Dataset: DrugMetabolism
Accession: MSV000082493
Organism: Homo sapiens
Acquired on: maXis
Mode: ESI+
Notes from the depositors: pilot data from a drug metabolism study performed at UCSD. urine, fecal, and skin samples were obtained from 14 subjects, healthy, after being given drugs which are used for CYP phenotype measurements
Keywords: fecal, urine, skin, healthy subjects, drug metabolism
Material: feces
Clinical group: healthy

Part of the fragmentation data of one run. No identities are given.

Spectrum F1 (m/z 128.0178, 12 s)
M/Z;rel_int [%]
86.9519;5
86.9888;9
98.9462;5
105.0036;18
109.0252;3
109.9772;7
110.0063;39
120.9584;5
128.0179;100

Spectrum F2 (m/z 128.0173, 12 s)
M/Z;rel_int [%]
82.0164;7
84.9555;12
86.9518;8
86.9864;11
87.9955;4
88.9873;5
101.0188;4
104.9997;21
110.0055;31
111.0091;4
125.0943;5
128.0175;100

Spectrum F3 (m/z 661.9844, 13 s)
M/Z;rel_int [%]
181.9628;5
203.0505;7
221.0256;5
243.0280;7
254.9277;5
258.8987;5
288.9188;6
302.9178;8
320.8743;5
331.0099;5
338.9242;6
353.0781;10
362.0584;6
369.0078;8
373.0544;6
375.0476;7
402.0578;6
419.0712;5
438.1109;5
447.0721;12
450.8298;5
451.0238;7
457.8123;5
460.6924;5
471.8497;6
481.0879;7
493.0898;6
497.0796;16
506.8657;5
509.0900;6
529.4338;6
554.9490;7
578.4634;5
613.1197;6
659.9861;100
661.9824;11

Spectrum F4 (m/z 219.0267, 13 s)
M/Z;rel_int [%]
105.0319;2
106.0079;2
110.0029;4
112.9840;4
116.9850;3
127.0381;6
129.0105;2
130.0843;3
139.0129;4
139.0416;4
142.9954;4
152.9974;3
155.0269;6
159.0185;3
160.9795;2
161.0114;3
161.0281;4
162.1113;2
167.0316;4
168.0126;4
173.9721;4
177.0051;6
177.0263;4
178.0369;3
179.0043;3
182.0318;5
183.0048;4
189.0081;5
191.0393;10
200.0426;51
204.0495;4
207.0683;3
209.0493;34
219.0274;100

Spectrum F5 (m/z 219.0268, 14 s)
M/Z;rel_int [%]
98.9671;7
100.0404;5
105.0354;13
112.0715;5
122.0872;6
126.0877;6
142.0482;6
147.0092;5
147.0552;9
152.0202;7
158.9720;5
159.0701;8
161.0260;8
161.0698;5
162.0349;23
163.0578;6
172.0743;9
184.0664;7
189.1197;5
191.0429;21
191.0769;8
199.0374;7
200.0466;30
201.0052;11
201.0779;14
201.1627;6
204.0719;7
204.1219;6
208.0394;7
209.0500;47
210.9648;6
217.0274;8
217.0705;5
219.0282;100

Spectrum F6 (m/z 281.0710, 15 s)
M/Z;rel_int [%]
98.0548;7
101.0589;11
127.0378;12
143.0018;9
144.0641;8
147.0388;16
153.0371;8
155.0259;23
163.0222;8
164.0254;8
170.0327;27
170.9938;11
174.0491;8
177.0066;15
182.0363;10
183.0491;38
186.9674;16
191.0435;36
192.0553;73
200.0443;49
201.0544;16
202.9574;7
209.0499;43
219.0191;14
233.9981;8
242.0544;13
245.1217;8
250.0510;7
252.9993;9
260.0640;10
261.0265;11
263.0668;8
264.0812;10
272.0629;59
272.0999;10
281.0724;100

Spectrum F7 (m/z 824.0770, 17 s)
M/Z;rel_int [%]
203.0526;100
204.0562;13
205.0643;10
365.1074;10
386.0287;4
479.0284;4
484.6725;5
544.0236;4
644.0139;81
645.0208;13
691.1355;4

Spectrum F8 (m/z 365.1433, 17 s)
M/Z;rel_int [%]
142.9540;43
145.0434;55
148.0708;43
153.0334;64
183.0613;50
184.0499;45
185.0345;73
189.1338;61
203.0514;39
230.9765;43
233.0742;36
241.2211;41
260.9596;70
262.0732;52
265.0528;66
267.1527;36
273.0753;100
293.0092;57
299.0052;39
305.2250;36
305.9932;73
323.0192;55
363.0902;41
363.1939;43

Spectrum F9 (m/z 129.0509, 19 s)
M/Z;rel_int [%]
84.0482;4
100.9789;6
110.0404;4
112.0848;17
114.0021;5
118.9963;4
129.0506;100

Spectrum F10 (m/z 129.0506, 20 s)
M/Z;rel_int [%]
83.0701;4
84.0409;15
110.0101;6
110.9690;3
111.0048;4
112.0801;4
120.0197;6
126.9710;4
129.0508;100

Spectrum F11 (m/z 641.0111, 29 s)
M/Z;rel_int [%]
149.0579;29
252.0340;55
278.9924;33
304.9903;30
323.1896;30
325.1206;35
334.0977;39
375.4344;52
407.0700;30
431.0439;35
471.0611;32
482.9188;38
483.9871;41
500.9551;27
510.9844;26
514.9676;33
518.9468;42
524.9876;33
542.1976;38
560.9334;30
582.0261;38
602.0181;100
621.9977;33
628.0074;27

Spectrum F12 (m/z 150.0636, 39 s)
M/Z;rel_int [%]
88.0097;26
105.0276;100
146.9927;38
150.0661;61

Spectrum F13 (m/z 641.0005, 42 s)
M/Z;rel_int [%]
178.0403;57
328.9692;52
333.2050;39
355.2150;52
435.0486;64
451.5510;52
466.8755;66
499.0345;36
523.9979;39
535.8925;75
547.0294;41
552.9224;45
565.8846;39
595.8038;57
602.0260;100
612.7119;80
622.0305;36
640.9996;82

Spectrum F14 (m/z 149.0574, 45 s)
M/Z;rel_int [%]
88.9502;3
102.9630;2
105.0303;12
107.0048;3
124.9895;3
132.0076;4
149.0580;100

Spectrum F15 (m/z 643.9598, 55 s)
M/Z;rel_int [%]
228.0675;30
291.0377;18
409.2997;25
410.9424;16
422.8608;16
435.9904;14
479.8758;26
483.8447;21
488.0403;26
507.7846;20
510.9753;16
523.1306;15
539.7062;22
547.1109;18
583.3121;27
600.0513;20
601.8107;17
602.0260;49
622.0114;15
640.9561;14
641.0029;100
641.9902;18

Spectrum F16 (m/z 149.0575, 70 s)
M/Z;rel_int [%]
105.0245;13
108.9865;4
122.0181;4
128.8931;15
132.0017;4
149.0598;100

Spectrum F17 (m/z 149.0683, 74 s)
M/Z;rel_int [%]
88.0719;10
105.0322;100
132.0011;22

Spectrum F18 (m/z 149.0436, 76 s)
M/Z;rel_int [%]
105.0294;100
142.9840;14

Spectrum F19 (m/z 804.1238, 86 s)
M/Z;rel_int [%]
105.0324;12
173.0770;7
181.0804;8
183.0659;7
183.1004;100
184.1007;28
328.9863;9
337.1053;9
390.8662;8
457.9933;6
511.3933;7
622.0242;9
644.0114;10
645.0103;10
649.8508;8
700.4495;5
711.8386;8
741.9634;5

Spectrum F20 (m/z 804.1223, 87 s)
M/Z;rel_int [%]
183.0995;100
184.0996;13
185.1032;8
316.8017;4
429.1050;4
473.9749;5
576.7810;5
577.2964;4
636.9326;4
644.0115;28
645.0061;5
645.0348;6
677.7225;6
759.9559;7
804.1290;4

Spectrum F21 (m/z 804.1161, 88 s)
M/Z;rel_int [%]
183.0995;100
184.1007;12
452.9994;4
644.0101;21

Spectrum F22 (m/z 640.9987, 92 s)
M/Z;rel_int [%]
99.0426;50
258.9459;27
307.3626;39
329.0270;50
337.0479;29
338.1187;27
365.1614;44
386.8642;34
461.8695;39
469.9812;40
471.8777;29
474.5480;47
481.0490;35
489.2845;68
549.3468;27
582.0215;26
602.0170;100
630.9960;34

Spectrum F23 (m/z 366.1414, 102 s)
M/Z;rel_int [%]
233.9747;13
234.0604;15
237.0639;16
243.1036;16
259.0798;13
320.8238;9
323.8771;9
325.1382;13
341.2288;12
360.9165;16
362.9436;10
366.1437;100

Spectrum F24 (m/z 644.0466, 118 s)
M/Z;rel_int [%]
149.0632;24
223.0936;30
260.1332;27
293.0897;20
332.1737;31
338.1176;47
387.7770;17
459.9806;25
469.0359;31
477.8488;23
483.2001;26
487.1450;30
493.8362;26
543.1528;22
545.3201;20
555.0641;19
583.6223;32
585.8632;30
596.9020;23
602.0256;61
612.9161;18
637.5623;29
641.0070;100

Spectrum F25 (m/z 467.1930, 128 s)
M/Z;rel_int [%]
120.9848;6
181.0372;5
213.9937;5
261.0127;6
290.0364;7
310.2275;6
337.0972;4
348.1052;5
349.1267;4
373.1003;8
399.0163;5
399.9975;5
406.9720;4
409.0919;5
431.0966;5
441.1509;5
442.9319;4
443.2383;6
444.8327;5
449.2321;5
465.0757;6
467.1875;100

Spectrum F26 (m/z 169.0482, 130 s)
M/Z;rel_int [%]
88.9498;6
109.0177;6
109.0347;10
123.0740;5
125.0593;8
126.0239;5
127.0387;5
138.9923;4
139.0775;6
141.0530;33
148.0113;5
150.0605;5
154.0186;4
160.0589;4
169.0509;100

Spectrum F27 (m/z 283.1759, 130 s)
M/Z;rel_int [%]
89.0570;100
90.0597;30
107.0667;13
117.0907;10
122.1035;15
132.0757;30
133.0865;50
146.0172;12
158.9963;14
177.1130;48
211.0827;13
218.0809;9
219.0490;10
220.9965;11
223.0983;15
235.0443;11
239.0624;22
239.1559;9
257.0686;13
260.9522;13
263.9941;13
265.1339;9
269.9067;15
277.0739;14

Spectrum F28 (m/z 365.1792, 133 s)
M/Z;rel_int [%]
122.9508;8
181.1233;10
185.0413;8
191.0152;6
223.0897;8
229.1111;12
243.1014;10
247.2726;7
252.0956;7
280.1216;8
303.8853;8
322.0802;7
332.0281;11
333.1537;7
339.0630;6
342.0411;9
345.1718;6
347.1638;15
363.2661;7
363.3105;9
365.1787;100

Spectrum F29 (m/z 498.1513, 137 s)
M/Z;rel_int [%]
86.0929;6
87.0375;6
115.0389;6
123.0525;8
125.0640;7
133.0512;17
153.0513;16
170.0559;8
181.0918;10
185.0786;59
196.0980;6
197.0892;9
209.0872;13
210.0867;7
227.0918;17
237.0284;12
251.0928;10
253.0685;6
259.0625;14
272.0743;6
281.1194;6
291.1288;6
317.1232;8
340.0879;13
351.0628;7
361.0902;7
372.0692;6
429.0720;7
438.4802;6
441.1680;9
453.4251;6
457.1326;7
488.0289;7
495.1482;100
496.1487;26
498.1532;56

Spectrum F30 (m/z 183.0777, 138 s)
M/Z;rel_int [%]
90.9511;9
108.9583;6
113.9630;13
115.9546;6
118.9406;7
131.9729;7
141.9577;19
142.9986;9
148.9735;5
159.0654;9
159.9671;39
160.0558;7
161.0653;19
165.0794;8
170.9471;5
177.9785;5
183.0800;100

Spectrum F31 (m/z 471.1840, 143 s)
M/Z;rel_int [%]
145.0468;3
177.0559;3
203.0259;4
204.0554;3
225.0762;4
234.0881;3
235.0989;10
245.0636;3
267.0327;5
277.1248;3
282.0030;3
294.9473;3
302.0203;3
305.0924;5
307.1181;4
317.0670;3
319.1544;3
327.2001;3
340.1571;3
341.1595;3
343.1516;4
363.1671;3
371.0090;5
372.9261;3
373.1496;3
390.9035;4
390.9751;4
400.1188;6
401.2006;3
435.4993;4
446.8359;3
455.1458;6
457.2451;4
468.2497;3
469.1683;8
471.1844;100

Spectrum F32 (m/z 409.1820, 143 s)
M/Z;rel_int [%]
145.0531;4
145.0983;4
150.0595;4
175.1255;3
245.1182;3
250.0714;4
259.0063;3
284.0710;3
289.1049;3
322.6841;6
341.2359;3
346.0794;3
374.2714;3
387.0651;4
390.7035;3
391.1959;4
392.1943;4
407.1276;9
407.1850;15
409.1806;100

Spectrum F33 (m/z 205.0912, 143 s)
M/Z;rel_int [%]
112.9970;11
123.0466;8
139.0508;9
144.9811;6
149.0913;8
164.1336;9
183.0777;8
183.7846;12
189.1259;8
205.0913;100

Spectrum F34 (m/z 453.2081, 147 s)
M/Z;rel_int [%]
141.0888;9
149.0589;18
165.0527;7
167.0664;6
176.9378;6
211.1323;11
216.8966;10
231.0196;9
272.0221;8
283.1515;6
294.1088;7
294.2299;5
308.1166;7
313.1004;7
319.0032;7
323.0349;8
337.0893;6
341.2237;6
356.9723;5
362.9012;8
365.1169;10
367.0524;6
374.0287;10
384.8811;6
409.0181;7
413.9979;5
422.1463;6
428.9526;11
431.0247;6
451.2185;65
453.2050;100

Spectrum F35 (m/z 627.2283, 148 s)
M/Z;rel_int [%]
118.0689;6
160.9912;6
173.1041;6
184.0737;5
227.9185;5
247.9381;5
259.0479;6
266.1266;7
274.0921;5
281.1002;5
283.1488;9
288.9246;8
302.1038;6
304.0553;5
308.9948;5
315.0937;6
360.1176;5
373.0390;5
404.0290;6
429.1550;4
482.1190;5
483.0281;5
538.9022;6
542.0157;14
544.0654;5
547.0923;4
563.1129;5
590.0812;4
594.8698;5
612.0781;5
622.0289;9
623.0310;8
624.0339;100
624.2087;9
625.0445;15
627.2282;39

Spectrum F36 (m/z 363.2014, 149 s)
M/Z;rel_int [%]
201.0945;7
204.9926;8
216.0373;7
229.1360;5
235.0152;5
241.0434;5
243.1006;4
247.0325;5
251.0927;7
267.1630;5
273.0649;5
278.0999;7
288.9182;6
298.0776;5
303.0844;7
318.8667;5
329.9496;6
334.1002;5
343.0862;6
344.0840;5
344.1177;5
345.1076;5
346.9939;4
353.1015;6
363.1992;100

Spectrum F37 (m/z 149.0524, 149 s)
M/Z;rel_int [%]
105.0282;100
108.9887;29
121.0211;20
132.1019;31
139.0208;25
142.9842;29

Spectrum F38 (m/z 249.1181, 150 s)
M/Z;rel_int [%]
129.0683;7
157.0832;3
160.9911;6
178.9967;3
181.0539;4
183.0231;6
183.0782;5
189.0450;3
192.1071;4
194.1143;4
196.0371;5
198.0980;6
199.0807;4
205.0935;4
207.0600;6
213.1126;4
227.1010;12
233.1106;4
249.1181;100

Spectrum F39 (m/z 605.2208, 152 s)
M/Z;rel_int [%]
133.0823;3
231.0259;6
231.0594;5
237.0905;4
250.1227;4
261.1131;4
287.0474;6
291.1261;3
295.0767;3
298.1221;3
306.1643;7
307.1073;3
337.0995;11
364.1263;3
365.0899;4
373.2180;3
397.1014;5
416.1349;3
431.8363;3
432.4210;4
440.1606;3
447.1739;3
455.0740;4
460.0656;6
471.2228;3
491.1430;4
508.1693;5
509.8665;4
514.9544;3
516.2538;7
517.1699;3
529.1721;4
547.0326;3
551.1011;3
603.1294;4
605.2261;100

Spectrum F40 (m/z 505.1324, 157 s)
M/Z;rel_int [%]
145.0471;4
147.0426;5
173.0917;4
181.0771;6
190.0101;5
190.0482;4
201.1316;3
213.1955;5
215.0232;3
216.1455;4
230.0347;5
265.1393;3
267.1559;6
301.0721;3
302.1080;6
303.1136;3
309.1391;3
315.1321;3
337.1058;3
343.1522;3
344.9483;4
365.0870;4
369.0531;3
384.1618;5
402.4858;5
416.1212;4
417.1341;4
446.0942;3
456.1002;4
457.9810;3
470.0829;3
474.1017;5
485.2659;3
502.1183;11
502.1658;3
505.1327;100
